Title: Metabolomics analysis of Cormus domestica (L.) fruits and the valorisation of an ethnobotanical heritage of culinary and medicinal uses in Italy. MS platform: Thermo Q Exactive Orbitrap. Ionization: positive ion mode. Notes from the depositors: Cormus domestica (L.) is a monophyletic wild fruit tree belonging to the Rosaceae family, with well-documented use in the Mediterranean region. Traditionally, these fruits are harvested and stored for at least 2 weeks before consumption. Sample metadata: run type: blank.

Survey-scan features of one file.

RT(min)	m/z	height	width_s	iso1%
11.02	255.1491	3.9e5	6	-
11.02	116.9901	3.9e5	2	-
11.02	140.9955	3.2e5	33	-
11.02	227.1749	3.0e5	6	-
11.03	819.5166	1.5e6	2	61
11.03	103.3152	1.4e6	2	-
11.03	410.2574	1.4e6	1	-
11.03	89.2798	1.3e6	2	-
11.03	89.2816	1.3e6	2	-
11.03	493.2091	1.1e6	2	-
11.03	520.4354	1.1e6	2	-
11.03	543.2235	9.1e5	2	-
11.03	466.3516	8.8e5	2	-
11.03	501.1992	8.3e5	2	-
11.03	525.2354	6.8e5	1	-
11.03	478.3530	4.6e5	1	-
11.03	490.2121	3.4e5	1	-
11.03	203.1275	3.2e5	5	-
11.03	242.2475	3.0e5	3	-
11.03	121.0282	2.4e6	2	-
11.03	167.0333	2.3e6	2	-
11.03	507.2623	2.0e6	2	24
11.03	798.5867	1.9e6	2	58
11.03	499.2022	1.6e6	2	-
11.03	491.2848	1.3e6	2	-
11.03	549.2406	1.3e6	2	34
11.03	491.2087	8.9e5	2	-
11.03	261.1482	8.4e5	2	-
11.03	611.2108	4.1e5	2	-
11.03	298.1998	3.4e5	12	-
11.03	111.0552	3.3e5	7	-
11.04	113.1321	1.9e6	2	-
11.04	478.3883	1.6e6	2	25
11.04	400.2723	1.3e6	2	-
11.04	71.0855	1.3e6	3	-
11.04	459.2577	8.1e5	2	-
11.04	492.4038	6.4e5	2	-
11.04	526.4303	5.1e5	2	-
11.04	97.8197	4.9e5	1	-
11.04	113.0595	3.6e5	18	-
11.04	285.2422	3.3e5	7	-
11.04	331.2164	3.1e5	4	-
11.04	508.5810	2.0e6	3	37
11.04	400.3412	1.8e6	2	-
11.04	101.0596	1.4e6	2	-
11.04	87.0613	1.1e6	2	-
11.04	71.0844	1.1e6	2	-
11.04	87.0628	9.6e5	2	-
11.04	778.6184	8.9e5	1	57
11.04	799.5481	6.4e5	1	-
11.04	503.1988	6.3e5	2	-
11.04	310.3102	6.2e5	6	-
11.04	87.1727	5.5e5	1	-
11.04	87.1743	4.6e5	1	-
11.04	389.3971	3.9e5	3	-
11.05	402.3576	2.6e6	2	23
11.05	143.0701	2.2e6	2	-
11.05	129.0546	2.1e6	2	-
11.05	147.0647	1.5e6	2	-
11.05	273.2057	1.4e6	2	-
11.05	439.2896	1.3e6	2	-
11.05	175.0962	1.3e6	2	-
11.05	98.3231	1.3e6	2	-
11.05	479.2339	1.2e6	2	-
11.05	444.4046	1.0e6	2	-
11.05	390.2890	1.0e6	1	-
11.05	487.2931	9.4e5	1	-
11.05	84.8426	8.6e5	2	-
11.05	84.8441	8.6e5	1	-
11.05	471.2395	7.7e5	2	-
11.05	473.2403	7.5e5	2	-
11.05	523.2553	6.7e5	2	-
11.05	671.4480	6.5e5	2	-
11.05	520.5806	6.0e5	3	-
11.05	446.3840	5.8e5	2	-
11.05	111.0439	5.7e5	3	-
11.05	241.1794	5.1e5	2	-
11.05	471.3166	4.6e5	2	-
11.05	153.0907	2.9e5	3	-
11.05	529.2715	9.2e5	2	-
11.05	83.0102	3.6e5	36	-
11.05	114.0548	2.9e5	4	-
11.06	268.2633	4.4e5	2	-
11.06	207.0015	3.1e5	6	-
11.07	501.3753	4.6e5	30	-
11.07	427.3178	5.3e5	1	-
11.07	443.2674	4.6e5	1	-
11.07	162.9887	3.5e5	15	-
11.07	139.1115	3.2e5	11	-
11.08	640.5866	8.3e5	2	-
11.09	546.4873	5.9e5	2	-
11.09	98.9594	2.9e5	8	-
11.09	338.3413	2.0e6	3	21
11.09	149.0064	7.2e5	3	-
11.09	131.9952	3.7e5	9	-
11.09	146.0810	3.1e5	21	-
11.09	216.9992	3.1e5	5	-
11.10	360.3233	1.1e6	2	-
11.10	481.2835	8.5e5	2	-
11.10	162.9584	3.1e5	17	-
